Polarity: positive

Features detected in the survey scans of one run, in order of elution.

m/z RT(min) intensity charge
241.886 13.95 4.1e1 -
385.286 13.97 1.2e1 -
313.904 13.99 1.2e1 -
117.960 14.00 1.8e1 -
282.911 14.00 1.3e1 -
284.915 14.01 2.5e1 -
101.012 14.01 1.4e1 -
101.511 14.01 1.4e1 -
144.982 14.02 1.9e1 -
399.298 14.02 1.7e1 -
128.953 14.02 1.3e1 -
112.088 14.02 9.3e0 -
142.990 14.03 2.7e1 -
113.964 14.04 3.2e1 -
186.979 14.05 4.6e1 -
145.954 14.05 3.2e1 -
117.958 14.05 1.8e1 -
313.900 14.05 1.4e1 -
592.591 14.05 1.0e1 -
284.904 14.06 3.4e1 -
138.981 14.06 1.9e1 -
466.430 14.07 9.1e0 -
100.013 14.08 2.0e1 -
556.468 14.08 1.1e1 -
125.968 14.10 1.1e1 -
790.570 14.11 1.2e1 1
408.355 14.12 1.2e1 -
158.961 14.14 2.0e1 -
241.882 14.15 4.5e1 -
284.912 14.16 2.6e1 -
101.507 14.16 1.5e1 -
452.402 14.16 1.4e1 -
570.467 14.16 1.4e1 -
335.150 14.18 2.2e1 -
286.902 14.18 1.7e1 -
114.015 14.19 1.5e1 -
494.454 14.19 1.0e1 -
279.234 14.20 3.3e1 -
156.988 14.20 1.3e1 -
504.445 14.20 1.1e1 -
182.185 14.22 1.0e1 -
284.908 14.23 2.4e1 -
144.978 14.24 2.1e1 -
165.985 14.25 3.0e1 -
311.257 14.25 2.6e1 -
282.910 14.26 1.1e1 -
128.951 14.26 1.0e1 -
141.986 14.27 3.9e1 -
182.966 14.27 5.5e1 -
113.962 14.27 2.3e1 -
146.980 14.27 1.2e1 -
141.961 14.28 5.1e1 -
223.988 14.28 3.5e1 -
531.401 14.28 2.0e1 -
100.014 14.29 1.8e1 -
526.423 14.29 1.3e1 -
620.608 14.30 1.0e1 -
241.886 14.31 3.9e1 -
505.249 14.32 2.8e1 -
138.984 14.32 1.5e1 -
494.463 14.32 1.3e1 -
480.455 14.32 1.3e1 -
539.191 14.32 3.2e1 -
270.093 14.33 2.5e1 -
158.961 14.33 1.8e1 -
578.561 14.33 1.0e1 -
608.589 14.33 1.0e1 -
182.962 14.34 5.3e1 -
113.966 14.34 3.4e1 -
100.008 14.34 2.7e1 -
448.256 14.35 2.6e1 -
101.072 14.36 2.5e1 -
114.012 14.36 1.5e1 -
578.190 14.36 1.2e1 -
142.990 14.37 2.8e1 -
140.956 14.38 1.2e1 -
639.133 14.38 1.3e1 -
715.169 14.38 1.1e1 -
241.884 14.39 3.5e1 -
245.880 14.39 3.2e1 -
100.012 14.39 2.2e1 -
438.385 14.39 1.2e1 -
183.962 14.39 1.0e1 -
422.371 14.40 1.6e1 -
408.373 14.40 1.3e1 -
146.974 14.40 1.1e1 -
270.092 14.41 3.2e1 -
244.886 14.41 1.2e1 -
183.959 14.41 9.3e0 -
443.333 14.42 1.8e1 -
223.988 14.43 4.1e1 -
578.199 14.43 1.1e1 -
101.507 14.43 1.7e1 -
271.091 14.43 1.4e1 -
608.612 14.43 1.4e1 -
602.553 14.43 1.0e1 -
110.019 14.44 3.1e1 -
590.562 14.44 1.4e1 -
158.973 14.44 1.0e1 -
182.190 14.44 9.1e0 -
186.980 14.46 4.4e1 -
452.414 14.46 1.7e1 -
438.380 14.47 1.2e1 -
141.984 14.48 4.2e1 -
564.538 14.48 2.0e1 -
256.914 14.48 1.9e1 -
140.953 14.48 1.4e1 -
508.473 14.49 1.1e1 -
498.493 14.49 9.1e0 -
100.957 14.49 1.0e1 -
510.497 14.50 1.5e1 -
551.519 14.50 1.2e1 -
182.960 14.51 4.8e1 -
548.515 14.51 1.4e1 -
482.472 14.51 1.2e1 -
241.881 14.52 3.9e1 -
286.907 14.52 1.5e1 -
291.887 14.52 1.1e1 -
520.492 14.52 1.1e1 -
576.547 14.53 1.5e1 -
274.861 14.53 1.1e1 -
113.963 14.54 2.0e1 -
101.962 14.54 9.8e0 -
165.986 14.54 2.6e1 -
138.975 14.54 1.9e1 -
590.561 14.54 1.5e1 -
117.963 14.54 1.5e1 -
145.956 14.55 3.7e1 -
448.252 14.55 2.7e1 -
506.467 14.55 2.1e1 -
537.188 14.55 1.3e1 -
142.988 14.57 2.6e1 -
550.534 14.57 1.4e1 -
140.991 14.58 4.9e1 -
494.459 14.58 2.4e1 -
245.881 14.59 4.4e1 -
256.259 14.60 3.1e1 -
161.976 14.60 1.0e1 -
145.954 14.60 3.6e1 -
550.520 14.60 1.6e1 -
552.532 14.60 1.3e1 -
636.636 14.60 1.1e1 -
456.457 14.60 1.0e1 -
186.976 14.62 4.8e1 -
466.262 14.62 3.0e1 -
256.911 14.62 1.5e1 -
634.647 14.62 1.4e1 -
453.395 14.62 9.1e0 -
286.899 14.63 1.7e1 -
539.537 14.64 1.4e1 -
449.262 14.64 1.3e1 -
520.489 14.65 2.1e1 1
654.332 14.65 1.5e1 -
578.559 14.65 1.9e1 -
101.503 14.65 1.3e1 -
178.986 14.65 1.0e1 -
256.262 14.66 3.5e1 -
100.010 14.66 3.0e1 -
480.454 14.66 1.8e1 -
137.969 14.66 1.7e1 -
290.605 14.66 1.3e1 -
246.877 14.66 1.0e1 -
541.186 14.67 3.6e1 -
564.529 14.67 1.6e1 -
646.634 14.67 1.2e1 -
270.591 14.67 1.0e1 -
482.463 14.68 2.3e1 -
182.184 14.68 1.3e1 -
539.192 14.69 4.2e1 -
102.124 14.69 9.4e0 -
270.089 14.70 3.0e1 -
510.513 14.70 1.2e1 -
156.988 14.70 1.2e1 -
223.988 14.70 4.1e1 -
101.009 14.70 1.8e1 -
138.977 14.70 1.4e1 -
145.954 14.71 3.7e1 -
560.515 14.71 1.9e1 -
641.120 14.71 9.1e0 -
505.248 14.72 3.3e1 -
141.953 14.72 2.5e1 -
538.527 14.72 2.2e1 -
467.264 14.72 1.3e1 -
544.470 14.72 1.1e1 -
495.474 14.72 1.1e1 -
608.610 14.73 1.5e1 -
101.011 14.73 1.3e1 -
117.956 14.73 1.2e1 -
572.511 14.73 1.2e1 -
284.908 14.75 4.4e1 -
271.088 14.75 1.8e1 -
590.559 14.75 1.7e1 -
604.571 14.75 1.5e1 -
470.472 14.75 1.1e1 -
290.605 14.75 1.0e1 -
241.881 14.76 3.7e1 -
466.263 14.76 2.9e1 -
401.287 14.76 1.2e1 -
568.589 14.76 1.4e1 -
146.981 14.76 1.4e1 -
453.784 14.77 3.5e1 -
480.445 14.77 1.9e1 -
532.480 14.77 1.6e1 -
144.980 14.77 1.6e1 -
632.623 14.77 1.4e1 -
182.188 14.78 1.5e1 -
540.183 14.78 1.1e1 -
566.559 14.79 2.2e1 -
224.983 14.79 1.2e1 -
242.880 14.79 1.1e1 -
537.522 14.79 1.0e1 -
311.256 14.80 3.7e1 -
522.508 14.80 2.5e1 -
507.460 14.80 1.4e1 -
125.970 14.80 1.1e1 -
137.957 14.80 1.0e1 -
223.983 14.81 4.3e1 -
270.095 14.81 3.8e1 -
546.500 14.81 1.5e1 -
538.528 14.81 2.2e1 -
468.429 14.81 1.8e1 -
512.509 14.81 1.6e1 -
141.983 14.82 5.6e1 -
101.069 14.82 3.3e1 -
505.441 14.82 9.1e0 -
101.507 14.83 1.8e1 -
185.986 14.83 1.1e1 -
646.616 14.84 1.6e1 -
504.458 14.84 1.6e1 -
167.988 14.84 1.2e1 -
563.510 14.84 1.0e1 -
286.909 14.85 2.0e1 -
117.956 14.85 1.4e1 -
595.585 14.85 1.1e1 -
314.278 14.85 1.1e1 -
311.262 14.86 3.8e1 -
482.458 14.86 3.0e1 -
137.967 14.86 1.4e1 -
442.419 14.86 9.1e0 -
508.474 14.87 2.7e1 -
550.530 14.87 2.7e1 -
634.628 14.87 1.9e1 -
484.487 14.87 1.8e1 -
558.491 14.87 1.5e1 -
621.598 14.87 1.1e1 -
313.270 14.87 4.5e1 -
284.912 14.87 4.4e1 -
484.479 14.87 2.1e1 -
518.466 14.87 2.0e1 -
568.575 14.87 1.9e1 -
576.559 14.87 1.4e1 -
448.245 14.88 2.7e1 -
256.916 14.89 2.7e1 -
592.573 14.89 2.4e1 -
608.602 14.89 2.1e1 -
642.574 14.89 1.3e1 -
270.598 14.89 1.2e1 -
523.500 14.89 1.2e1 -
562.527 14.90 3.1e1 -
636.640 14.90 1.9e1 -
532.489 14.90 1.8e1 -
241.880 14.91 3.7e1 -
618.593 14.91 2.1e1 -
581.570 14.91 1.8e1 -
607.581 14.91 1.4e1 -
539.529 14.91 1.2e1 -
590.549 14.92 2.1e1 -
101.965 14.92 1.4e1 -
142.990 14.92 3.5e1 -
156.986 14.92 2.3e1 -
516.458 14.92 1.3e1 -
285.909 14.92 1.3e1 -
282.276 14.93 3.0e1 -
146.979 14.93 2.7e1 -
117.960 14.93 2.4e1 -
546.483 14.93 2.4e1 -
540.534 14.93 2.1e1 -
568.589 14.93 2.1e1 -
535.492 14.93 1.8e1 -
551.536 14.93 1.5e1 -
626.617 14.93 1.1e1 -
504.449 14.94 1.9e1 -
644.615 14.94 1.5e1 -
102.507 14.94 1.0e1 -
574.524 14.95 2.6e1 -
688.671 14.95 1.4e1 -
638.659 14.95 1.3e1 -
456.442 14.95 1.3e1 -
525.513 14.95 1.0e1 -
534.496 14.96 3.3e1 -
537.196 14.96 2.0e1 -
567.559 14.96 1.6e1 -
536.517 14.97 3.4e1 -
468.444 14.97 2.2e1 -
337.169 14.97 1.8e1 -
282.906 14.97 1.5e1 -
270.093 14.98 3.4e1 -
138.978 14.98 3.0e1 -
271.095 14.98 1.9e1 -
385.291 14.98 1.6e1 -
563.521 14.98 1.1e1 -
591.564 14.98 1.1e1 -
223.988 14.98 5.4e1 -
241.883 14.98 4.2e1 -
606.594 14.98 2.6e1 -
224.991 14.98 1.7e1 -
541.534 14.98 1.4e1 -
506.244 14.98 1.2e1 -
618.604 14.99 2.2e1 -
619.587 14.99 1.6e1 -
658.615 14.99 1.6e1 -
256.913 15.00 3.2e1 -
508.486 15.00 3.2e1 -
582.579 15.00 2.1e1 -
269.089 15.00 1.1e1 -
522.501 15.01 4.2e1 -
541.182 15.01 3.7e1 -
580.582 15.01 3.1e1 -
448.252 15.01 2.7e1 -
632.590 15.01 2.2e1 -
183.958 15.01 1.6e1 -
539.184 15.02 5.0e1 -
286.904 15.02 2.8e1 -
620.601 15.02 2.8e1 -
512.510 15.02 2.2e1 -
498.495 15.02 2.2e1 -
102.093 15.02 1.2e1 -
354.333 15.03 1.3e1 -
125.969 15.03 1.3e1 -
674.659 15.03 1.2e1 -
478.441 15.03 1.1e1 -
582.597 15.03 3.1e1 -
554.552 15.03 2.8e1 -
509.488 15.03 1.9e1 -
616.572 15.03 1.9e1 -
484.476 15.03 1.8e1 -
550.529 15.04 3.8e1 -
282.279 15.04 2.4e1 -
100.959 15.04 2.4e1 -
540.200 15.04 1.6e1 -
612.531 15.04 1.5e1 -
564.546 15.05 3.6e1 -
560.519 15.05 2.2e1 -
624.641 15.05 2.0e1 1
207.015 15.05 1.4e1 -
592.568 15.06 3.4e1 -
635.612 15.06 2.1e1 -
530.463 15.06 1.9e1 -
163.989 15.06 1.5e1 -
481.458 15.06 1.0e1 -
544.482 15.07 2.1e1 -
518.475 15.07 2.1e1 -
182.180 15.07 1.4e1 -
464.414 15.07 1.4e1 -
524.504 15.08 3.7e1 -
256.908 15.08 2.7e1 -
526.525 15.08 2.3e1 -
644.613 15.08 1.9e1 -
549.513 15.08 1.5e1 -
510.504 15.09 4.0e1 -
313.897 15.09 2.4e1 -
539.528 15.09 1.7e1 -
271.101 15.09 1.7e1 -
314.275 15.09 1.1e1 -
241.890 15.09 3.4e1 -
540.546 15.09 2.8e1 -
602.558 15.09 2.6e1 -
521.478 15.09 2.2e1 -
167.984 15.09 1.9e1 -
302.973 15.09 1.6e1 -
110.927 15.09 1.3e1 -
295.894 15.09 1.0e1 -
546.500 15.10 3.1e1 -
244.887 15.10 2.6e1 -
605.584 15.10 1.8e1 -
470.461 15.10 1.6e1 -
659.638 15.10 1.4e1 -
490.441 15.10 1.0e1 -
165.989 15.11 5.0e1 -
578.559 15.11 3.2e1 -
504.445 15.11 1.8e1 -
103.959 15.11 1.5e1 -
111.275 15.11 1.2e1 -
187.978 15.11 1.1e1 -
587.517 15.11 1.1e1 -
641.126 15.11 1.1e1 -
453.784 15.12 5.1e1 -
606.586 15.12 3.2e1 -
494.817 15.12 3.1e1 -
618.598 15.12 2.8e1 -
506.254 15.12 2.3e1 -
537.506 15.12 2.3e1 -
178.990 15.12 1.8e1 -
112.964 15.12 1.5e1 -
245.881 15.13 5.6e1 -
313.269 15.13 3.6e1 -
590.552 15.14 3.7e1 -
636.625 15.14 3.4e1 -
568.577 15.14 3.3e1 -
509.484 15.14 2.0e1 -
